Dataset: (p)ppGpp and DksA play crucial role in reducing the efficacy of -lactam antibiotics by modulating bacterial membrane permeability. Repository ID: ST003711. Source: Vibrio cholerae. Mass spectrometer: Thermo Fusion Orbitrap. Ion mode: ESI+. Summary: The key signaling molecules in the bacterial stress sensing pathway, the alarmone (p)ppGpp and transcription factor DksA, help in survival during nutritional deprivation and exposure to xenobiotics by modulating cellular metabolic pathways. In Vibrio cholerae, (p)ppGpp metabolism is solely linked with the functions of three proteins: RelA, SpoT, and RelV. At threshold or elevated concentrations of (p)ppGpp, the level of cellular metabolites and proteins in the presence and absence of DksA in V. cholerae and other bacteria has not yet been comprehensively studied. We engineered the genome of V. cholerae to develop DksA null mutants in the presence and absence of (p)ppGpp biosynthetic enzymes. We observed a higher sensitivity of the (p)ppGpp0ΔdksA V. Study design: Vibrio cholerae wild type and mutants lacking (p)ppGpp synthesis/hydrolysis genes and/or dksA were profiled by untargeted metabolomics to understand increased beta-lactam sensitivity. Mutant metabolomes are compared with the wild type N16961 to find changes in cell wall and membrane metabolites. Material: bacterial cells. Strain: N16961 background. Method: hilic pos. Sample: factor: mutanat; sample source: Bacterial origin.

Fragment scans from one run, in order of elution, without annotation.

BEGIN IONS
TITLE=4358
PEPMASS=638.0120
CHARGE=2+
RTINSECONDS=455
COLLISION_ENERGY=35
268.9995 999
186.9961 830
144.9281 807
128.9541 540
104.9928 529
433.0063 336
308.9346 309
292.9612 218
515.0103 204
332.8962 148
END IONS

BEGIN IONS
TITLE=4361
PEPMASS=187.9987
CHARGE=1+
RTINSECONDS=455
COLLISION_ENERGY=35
104.9928 999
105.9962 755
END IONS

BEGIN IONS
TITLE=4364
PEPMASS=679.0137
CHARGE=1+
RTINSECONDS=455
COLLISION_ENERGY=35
268.9995 999
186.9962 806
104.9928 675
433.0064 513
351.0028 127
128.9541 96
515.0101 63
292.9607 34
END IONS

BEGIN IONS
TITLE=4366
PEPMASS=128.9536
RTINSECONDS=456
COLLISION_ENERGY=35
128.9541 999
62.9822 568
61.9743 161
END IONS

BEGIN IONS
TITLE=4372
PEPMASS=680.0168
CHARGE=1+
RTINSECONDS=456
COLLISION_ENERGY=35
186.9962 999
268.9996 991
104.9928 888
434.0103 426
128.9540 420
270.0022 411
433.0077 258
144.9275 198
492.1524 156
351.8989 137
END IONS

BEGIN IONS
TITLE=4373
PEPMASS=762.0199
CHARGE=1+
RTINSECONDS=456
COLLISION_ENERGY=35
128.9540 999
268.9993 651
186.9958 470
104.9928 440
433.0066 345
617.2167 329
270.0031 312
144.9277 285
642.1431 265
154.0215 235
END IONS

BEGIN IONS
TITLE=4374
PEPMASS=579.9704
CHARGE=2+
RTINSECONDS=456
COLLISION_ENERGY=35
128.9541 999
144.9281 356
332.9535 293
173.5325 281
250.9503 274
333.9568 247
234.9190 246
332.8723 223
454.8911 221
578.3746 195
END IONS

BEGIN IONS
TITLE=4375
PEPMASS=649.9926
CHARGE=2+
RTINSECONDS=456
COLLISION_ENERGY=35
340.8835 999
128.9538 977
462.8761 955
812.7365 786
70.3603 758
65.5386 741
697.2118 730
930.9798 707
111.3893 685
87.4931 650
END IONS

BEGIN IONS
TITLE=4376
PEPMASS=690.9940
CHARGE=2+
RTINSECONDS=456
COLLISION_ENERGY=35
446.8481 999
504.8060 430
128.9542 400
380.8758 278
316.9216 223
462.8788 216
340.8833 181
234.9182 134
398.9256 124
1044.9772 104
END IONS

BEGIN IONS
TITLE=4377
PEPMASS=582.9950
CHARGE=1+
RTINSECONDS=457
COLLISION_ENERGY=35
128.9541 999
104.9926 802
340.8834 716
398.8419 616
186.9959 599
268.9993 517
144.9281 379
356.8572 278
438.8600 209
151.0178 180
END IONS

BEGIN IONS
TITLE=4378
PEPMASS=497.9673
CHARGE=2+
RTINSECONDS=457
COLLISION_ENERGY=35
128.9541 999
622.3160 152
585.5674 139
292.9596 132
263.7668 130
795.9138 129
52.6983 128
67.8346 127
554.6783 126
994.7144 126
END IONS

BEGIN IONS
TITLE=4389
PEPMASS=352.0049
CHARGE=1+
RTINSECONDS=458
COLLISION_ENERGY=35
104.9928 999
186.9960 550
128.9538 343
187.9995 294
105.9960 258
302.0002 152
143.8563 126
289.1072 117
129.8941 117
END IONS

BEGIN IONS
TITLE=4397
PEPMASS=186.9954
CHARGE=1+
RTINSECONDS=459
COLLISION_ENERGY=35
104.9929 999
128.9541 34
END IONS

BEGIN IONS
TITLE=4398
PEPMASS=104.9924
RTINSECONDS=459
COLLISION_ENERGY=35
64.0161 999
77.5101 493
89.2991 435
89.1205 434
59.2709 420
62.9822 415
51.1192 394
57.7524 356
END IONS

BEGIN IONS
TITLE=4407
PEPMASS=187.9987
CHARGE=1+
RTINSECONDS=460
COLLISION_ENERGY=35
104.9929 999
105.9960 489
73.8749 233
84.0513 160
137.8411 154
END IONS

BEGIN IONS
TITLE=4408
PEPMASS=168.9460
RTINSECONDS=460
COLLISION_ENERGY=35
128.9540 999
62.9819 137
96.0447 54
52.0499 39
130.1349 39
END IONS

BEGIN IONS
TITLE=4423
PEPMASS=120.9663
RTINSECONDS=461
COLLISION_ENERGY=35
62.9820 999
103.9779 829
70.3518 745
56.4945 722
71.0247 670
END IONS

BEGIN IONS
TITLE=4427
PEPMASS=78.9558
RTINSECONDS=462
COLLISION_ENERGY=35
63.9980 999
70.3498 632
60.4433 584
57.5918 575
57.3104 560
62.3178 545
66.4056 530
END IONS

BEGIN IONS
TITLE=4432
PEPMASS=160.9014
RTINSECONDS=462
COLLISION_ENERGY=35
160.9019 999
67.5296 393
69.8146 392
69.2757 353
54.0655 352
87.8504 348
140.0306 345
141.4778 301
END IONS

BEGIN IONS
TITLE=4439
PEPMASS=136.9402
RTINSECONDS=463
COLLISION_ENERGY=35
119.0359 999
81.0703 681
63.8995 522
82.8914 511
69.0323 482
END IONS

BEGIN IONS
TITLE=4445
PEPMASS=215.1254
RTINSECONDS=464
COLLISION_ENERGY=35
215.1264 999
84.0811 505
192.8219 123
123.0672 120
63.0836 113
END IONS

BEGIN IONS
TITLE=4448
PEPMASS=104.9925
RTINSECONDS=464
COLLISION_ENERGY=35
67.4372 999
73.7484 981
75.4618 971
100.9466 960
102.5178 943
68.1134 924
68.6774 904
78.4692 882
72.9762 799
END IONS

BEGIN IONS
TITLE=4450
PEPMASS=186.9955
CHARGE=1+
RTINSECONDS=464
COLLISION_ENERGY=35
104.9928 999
128.9538 76
100.0760 47
58.0654 26
130.9822 22
89.0981 21
150.1531 21
END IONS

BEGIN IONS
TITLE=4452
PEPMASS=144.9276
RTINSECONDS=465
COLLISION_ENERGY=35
144.9279 999
62.9820 188
72.0447 135
122.9294 135
END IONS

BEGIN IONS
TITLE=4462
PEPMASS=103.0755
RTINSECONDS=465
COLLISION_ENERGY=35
86.0967 999
63.5553 885
96.7913 855
67.8472 822
57.3373 755
END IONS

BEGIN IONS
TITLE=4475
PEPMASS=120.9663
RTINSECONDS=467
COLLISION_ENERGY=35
98.8134 999
50.9683 899
51.5527 891
77.2480 859
77.1633 832
82.1084 816
67.3877 784
60.6922 775
51.8311 772
64.1381 714
END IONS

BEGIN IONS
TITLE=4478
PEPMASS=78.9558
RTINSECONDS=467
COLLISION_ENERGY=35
63.9980 999
53.5862 720
END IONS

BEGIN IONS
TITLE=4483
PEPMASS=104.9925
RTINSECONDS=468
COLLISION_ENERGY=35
64.0161 999
85.9716 647
76.0894 555
END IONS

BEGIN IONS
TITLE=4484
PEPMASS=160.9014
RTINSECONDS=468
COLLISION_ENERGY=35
160.9019 999
138.3774 256
54.4583 210
62.8107 207
79.7032 204
80.4515 200
END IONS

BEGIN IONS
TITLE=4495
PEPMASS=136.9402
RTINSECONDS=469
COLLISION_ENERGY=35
119.0355 999
81.0702 835
114.1022 537
82.9563 520
87.9242 464
91.0547 437
END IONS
